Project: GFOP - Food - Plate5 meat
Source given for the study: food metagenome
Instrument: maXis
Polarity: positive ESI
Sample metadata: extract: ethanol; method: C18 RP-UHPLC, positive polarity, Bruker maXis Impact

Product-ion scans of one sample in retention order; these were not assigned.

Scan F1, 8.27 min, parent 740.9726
Strong (over 20%): 310.285 309.281 184.075. Medium (5 to 20%): 603.538 177.113 133.086 89.062. Weak (up to 5%): 738.448 605.555 604.544 481.265 463.257 437.237 419.230 393.214 375.205 349.185 331.176 311.288 305.156 287.150 266.256 265.255 261.130 247.243 243.124 199.097 185.078 155.072 137.062 135.117 131.071 125.000 121.102 113.060 95.087.

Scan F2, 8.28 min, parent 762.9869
Strong (over 20%): 309.281 184.075. Medium (5 to 20%): 760.589 310.285 185.078 133.087. Weak (up to 5%): 760.500 759.580 759.494 525.289 481.264 437.239 393.214 375.202 349.187 331.178 311.287 305.162 287.152 265.254 247.245 199.097 186.080 177.114 155.071 135.118 125.001 89.061.

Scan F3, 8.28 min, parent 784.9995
Strong (over 20%): 309.281 184.075. Medium (5 to 20%): 310.285 185.079 133.087. Weak (up to 5%): 782.571 603.534 481.269 437.236 393.213 349.186 331.178 311.289 287.149 265.255 243.124 199.097 177.114 155.072 131.071 125.001 89.062.

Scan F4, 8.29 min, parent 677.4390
Strong (over 20%): 310.285 309.281. Medium (5 to 20%): 675.412 674.907 674.403 133.087 89.061. Weak (up to 5%): 675.906 481.260 438.241 437.236 419.233 393.211 375.210 349.186 331.176 311.289 287.152 266.254 265.256 261.131 247.242 243.126 227.204 199.097 184.075 177.113 171.138 155.069 149.135 135.118 121.104 111.046 95.087 95.049 87.045.

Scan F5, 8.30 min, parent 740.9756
Strong (over 20%): 309.281 184.075. Medium (5 to 20%): 603.541 310.285 133.087. Weak (up to 5%): 738.461 701.488 657.460 605.561 604.545 481.265 437.239 393.212 375.203 349.186 331.178 311.289 305.161 287.151 265.255 261.133 243.128 217.109 199.098 185.078 177.114 155.072 137.060 135.118 125.002 121.104 111.046 89.061 87.046.

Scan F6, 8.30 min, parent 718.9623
Strong (over 20%): 310.285 309.281 184.075. Medium (5 to 20%): 716.466 133.087 89.062. Weak (up to 5%): 716.563 715.463 481.269 437.241 419.229 393.214 349.190 331.177 311.292 305.161 287.151 265.254 261.133 247.245 243.124 239.152 227.203 217.109 199.098 185.080 177.113 175.098 155.072 149.134 137.061 135.116 121.103 111.046 109.101 95.086.

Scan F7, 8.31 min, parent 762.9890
Strong (over 20%): 309.281 184.075. Medium (5 to 20%): 760.592 310.286 185.079 133.088. Weak (up to 5%): 760.483 759.580 759.487 481.264 393.214 311.291 305.162 287.149 265.253 243.126 186.080 177.115 89.061.

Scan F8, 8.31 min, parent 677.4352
Strong (over 20%): 310.285 309.282. Medium (5 to 20%): 675.412 674.907 674.408 177.114 133.087 89.061. Weak (up to 5%): 675.903 657.456 569.416 481.266 437.239 375.214 349.185 331.179 311.293 305.160 287.154 283.271 283.182 265.256 261.132 247.239 243.125 227.202 199.100 171.139 155.072 135.118 111.045 109.103 87.045 83.088.

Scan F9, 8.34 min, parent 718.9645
Strong (over 20%): 309.282 184.075. Medium (5 to 20%): 716.464 715.465 310.286 265.255 227.204 177.114 133.088. Weak (up to 5%): 716.567 715.945 701.491 525.299 481.276 437.242 393.213 349.186 339.291 331.178 311.287 305.158 261.138 247.247 243.126 217.108 185.080 175.099 171.140 155.074 149.134 135.116 121.103 109.104 95.087 89.061 87.046.

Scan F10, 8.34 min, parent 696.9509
Strong (over 20%): 310.286 309.282. Medium (5 to 20%): 694.748 694.425 694.079 265.254 177.114 133.086 89.061. Weak (up to 5%): 695.435 695.089 694.940 693.927 693.742 693.430 525.296 481.262 437.239 393.215 375.201 349.188 349.159 311.294 305.159 261.132 247.244 243.126 227.204 199.097 184.074 155.073 149.134 135.117 131.072 109.104.

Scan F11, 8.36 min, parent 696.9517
Strong (over 20%): 309.282. Medium (5 to 20%): 695.086 694.751 694.418 694.083 693.928 693.429 437.244 310.287 133.086 89.062. Weak (up to 5%): 695.431 481.263 419.235 393.205 349.188 331.181 311.296 305.162 283.265 266.262 265.253 261.134 247.247 227.204 199.096 177.114 171.140 121.104 111.045 109.101 95.088 87.046 81.071.

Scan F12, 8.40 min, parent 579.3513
Strong (over 20%): 579.353 307.269 283.268. Medium (5 to 20%): 577.687 577.351 576.695 576.341 481.264 309.281 308.274 255.236 227.200 171.145 133.090 109.102 89.062. Weak (up to 5%): 437.246 385.302 263.241.

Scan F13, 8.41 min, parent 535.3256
Strong (over 20%): 535.326 307.268. Medium (5 to 20%): 308.271 255.237. Weak (up to 5%): 533.346 532.320 337.218 309.279 147.119 133.085 123.122 111.048 109.101 87.048.

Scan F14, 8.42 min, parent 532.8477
Strong (over 20%): 307.270 89.063. Medium (5 to 20%): 308.275 264.276.

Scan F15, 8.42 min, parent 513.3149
Strong (over 20%): 513.311. Medium (5 to 20%): 511.344 510.307 308.268 307.270. Weak (up to 5%): 510.803 376.276 277.098 184.078 133.090 95.086.

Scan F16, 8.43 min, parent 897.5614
Strong (over 20%): 897.556 227.205 171.141. Medium (5 to 20%): 895.554 895.065 311.300 307.269 228.207 199.173 177.116 172.144 133.088 89.063. Weak (up to 5%): 894.550 887.570 651.403 619.409 613.351 569.324 525.301 519.322 481.271 437.242 419.236 393.218 375.208 349.191 331.184 308.276 287.155 200.175 183.178 155.072 137.061 127.116 87.047.

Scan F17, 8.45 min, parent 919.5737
Strong (over 20%): 919.570 917.585 916.585 915.580 227.204 171.141. Medium (5 to 20%): 917.076 311.300 228.208 199.171 172.146 133.087. Weak (up to 5%): 918.068 909.585 908.573 854.029 657.375 613.350 569.319 531.359 525.298 481.270 475.290 437.246 419.235 393.219 349.192 312.306 305.163 287.156 221.142 183.177 177.116 127.114 89.062 87.047.

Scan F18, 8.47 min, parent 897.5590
Strong (over 20%): 897.556 227.205 171.142. Medium (5 to 20%): 895.557 895.058 894.548 311.301 228.209 172.145 133.088. Weak (up to 5%): 887.566 875.548 657.378 570.328 569.327 525.296 481.272 437.245 393.217 375.206 349.187 331.184 312.305 309.286 308.273 307.270 305.164 287.157 221.146 199.173 183.177 177.117 137.064 131.073 109.103 89.062.

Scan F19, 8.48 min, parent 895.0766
Strong (over 20%): 227.205 171.141 133.089. Medium (5 to 20%): 525.301 311.301 307.269 228.209 199.174 177.116 172.144 89.062. Weak (up to 5%): 893.547 657.380 613.353 569.325 507.291 487.333 481.272 437.245 419.234 393.217 375.208 349.191 331.182 312.304 308.272 305.161 287.152 229.215 221.144 183.177 155.073 137.064 134.092 127.114 87.046.

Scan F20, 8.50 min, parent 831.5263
Strong (over 20%): 831.518 227.206 171.142. Medium (5 to 20%): 829.529 829.017 828.530 827.531 311.301 228.209 199.174 172.145 133.089. Weak (up to 5%): 830.022 569.329 525.300 481.272 437.247 419.237 393.220 375.213 349.196 331.184 312.304 305.165 287.154 243.127 229.213 221.144 200.180 184.078 183.180 177.116 137.064 127.114 89.062 87.048.

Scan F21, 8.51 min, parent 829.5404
Strong (over 20%): 827.531 227.206 171.142. Medium (5 to 20%): 311.302 228.209 199.174 177.116 172.145 133.089 89.063. Weak (up to 5%): 821.533 607.382 569.331 525.299 481.270 463.263 437.246 419.238 393.217 375.207 349.192 331.181 312.307 307.267 305.163 287.154 243.127 184.078 183.179 175.102 155.073 137.064 131.073 127.116 109.104 87.048.

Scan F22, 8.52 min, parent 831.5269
Strong (over 20%): 831.521 227.206 171.142. Medium (5 to 20%): 829.016 828.515 311.303 228.210 172.146 133.089. Weak (up to 5%): 830.022 829.516 827.531 613.357 569.325 525.303 481.273 437.245 393.221 349.193 331.181 312.305 309.282 308.273 307.271 305.165 287.155 243.128 229.212 199.175 184.079 183.177 177.116 155.076 137.063 127.115 89.063.

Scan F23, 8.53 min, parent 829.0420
Strong (over 20%): 311.302 307.271 227.206 171.142 133.090. Medium (5 to 20%): 827.533 312.305 308.275 228.210 199.174 177.117 172.146 89.062. Weak (up to 5%): 826.607 569.330 525.303 481.273 463.267 437.245 393.222 375.213 331.183 305.165 287.155 261.138 243.129 229.212 221.144 199.102 184.077 183.179 175.101 137.064 131.075 127.115 87.047.

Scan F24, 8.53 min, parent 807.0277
Strong (over 20%): 311.302 227.206 171.142. Medium (5 to 20%): 481.275 312.306 307.270 228.210 199.174 184.078 177.117 172.146 133.089 89.063. Weak (up to 5%): 569.330 526.307 525.301 463.259 437.247 419.234 393.223 375.212 349.189 331.183 305.164 287.155 261.136 243.128 229.212 199.103 183.177 175.102 155.074 146.984 137.063 131.071 127.115.

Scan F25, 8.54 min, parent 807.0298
Strong (over 20%): 311.303 227.207 171.143. Medium (5 to 20%): 312.306 307.272 228.210 199.175 184.078 177.117 172.147 133.090 89.063. Weak (up to 5%): 569.328 526.304 525.301 481.275 437.245 419.237 393.220 375.212 349.190 331.185 309.285 308.276 305.168 287.155 243.131 199.102 183.180 175.101 155.074 137.064 127.116 109.105 95.053 87.048.

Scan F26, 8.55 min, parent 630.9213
Strong (over 20%): 283.271. Medium (5 to 20%): 311.303 284.274 133.090. Weak (up to 5%): 569.332 525.298 523.285 481.279 479.258 437.247 435.233 393.221 349.195 312.306 285.275 283.184 227.205 177.116 155.073 111.049 99.048 89.063.

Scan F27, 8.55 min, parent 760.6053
Strong (over 20%): 184.078. Medium (5 to 20%): 760.604 227.207 185.082 171.143. Weak (up to 5%): 758.590 311.303 228.210 199.173 172.147 133.089 125.003.

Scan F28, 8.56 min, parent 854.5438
Strong (over 20%): 854.543 311.303. Medium (5 to 20%): 852.037 851.531 312.307 227.206 177.118 171.143 133.090 89.062. Weak (up to 5%): 853.041 852.541 851.037 787.491 613.353 570.332 569.332 525.306 481.274 463.262 437.251 393.221 375.211 349.193 331.182 313.309 309.285 307.271 305.168 287.151 261.136 243.129 228.210 184.078 137.065 87.048.

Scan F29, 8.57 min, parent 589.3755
Strong (over 20%): 589.374 283.272. Medium (5 to 20%): 284.277. Weak (up to 5%): 587.372 586.873 586.365 523.286 479.256 437.247 435.238 393.219 391.205 311.302 285.280 239.243 177.118 155.076 133.090 111.048 99.048 89.063.

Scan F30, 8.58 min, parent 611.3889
Strong (over 20%): 611.388 283.273. Medium (5 to 20%): 311.305 284.275. Weak (up to 5%): 609.393 608.881 608.381 523.289 479.268 393.224 391.203 312.307 309.287 305.167 285.275 261.140 227.211 199.106 177.118 171.140 144.076 133.092 99.049 89.063 87.047.

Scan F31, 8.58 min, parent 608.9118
Strong (over 20%): 284.277 283.273. Medium (5 to 20%): 607.051 606.715 311.305 309.289 133.092. Weak (up to 5%): 607.367 605.711 605.417 591.320 569.325 525.301 481.277 479.266 437.241 435.226 393.218 312.313 310.293 285.277 227.210 199.177 177.124 171.144 111.049 89.065.

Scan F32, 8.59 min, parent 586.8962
Strong (over 20%): 284.276 283.272. Medium (5 to 20%): 133.091. Weak (up to 5%): 523.297 479.263 435.231 393.221 391.205 349.193 347.177 311.303 309.293 285.282 199.174 177.118 171.145 155.075 99.048 95.089 89.063.

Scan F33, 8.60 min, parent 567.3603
Strong (over 20%): 567.360 283.272. Medium (5 to 20%): 284.276. Weak (up to 5%): 565.348 564.856 564.352 479.260 435.235 393.222 391.205 311.307 305.165 303.150 285.277 199.173 155.076 133.089 109.104 99.048 89.063 87.048.

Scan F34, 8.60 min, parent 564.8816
Strong (over 20%): 284.274 283.272. Weak (up to 5%): 479.260 435.236 419.237 391.205 349.193 311.305 285.277 239.244 199.174 177.118 171.142 155.075 133.090 111.048 109.104 99.047 95.089 89.063.

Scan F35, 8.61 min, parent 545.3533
Strong (over 20%): 545.346 283.272. Medium (5 to 20%): 284.275. Weak (up to 5%): 543.408 543.339 542.837 542.337 479.262 435.235 393.218 391.204 349.188 285.278 277.109 199.176 133.090 111.048 109.105 99.047 95.087 89.063.

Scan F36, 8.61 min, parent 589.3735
Strong (over 20%): 589.372 311.305 309.289 284.273 283.271. Medium (5 to 20%): 312.306 310.290 177.116 133.091 89.065. Weak (up to 5%): 565.303 481.277 437.248 283.195 227.203 221.144 171.142 111.048 99.048.

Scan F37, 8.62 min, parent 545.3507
Strong (over 20%): 545.351 283.274. Medium (5 to 20%): 284.277. Weak (up to 5%): 543.342 542.843 542.337 479.264 435.232 391.209 347.176 309.290 305.171 285.280 283.221 239.246 133.091 99.048 89.064.

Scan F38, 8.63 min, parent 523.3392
Strong (over 20%): 523.337 283.274. Medium (5 to 20%): 284.277. Weak (up to 5%): 521.333 521.279 520.826 520.330 479.263 435.232 391.209 347.184 305.173 285.279 239.247 184.080 155.078 133.090 111.049 109.106 99.048 95.089 89.064.

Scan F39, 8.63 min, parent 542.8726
Strong (over 20%): 283.274. Medium (5 to 20%): 309.289 284.277 89.063. Weak (up to 5%): 479.270 435.230 391.211 311.311 285.280 283.207 239.249 199.170 177.117 171.143 155.077 135.122 133.091 129.057 111.049 95.089.

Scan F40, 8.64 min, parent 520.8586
Strong (over 20%): 284.277 283.274. Medium (5 to 20%): 184.080. Weak (up to 5%): 435.238 419.242 392.206 391.211 375.214 349.201 305.170 285.279 251.091 239.242 199.176 171.144 133.091 111.048 99.049 95.091 89.063.
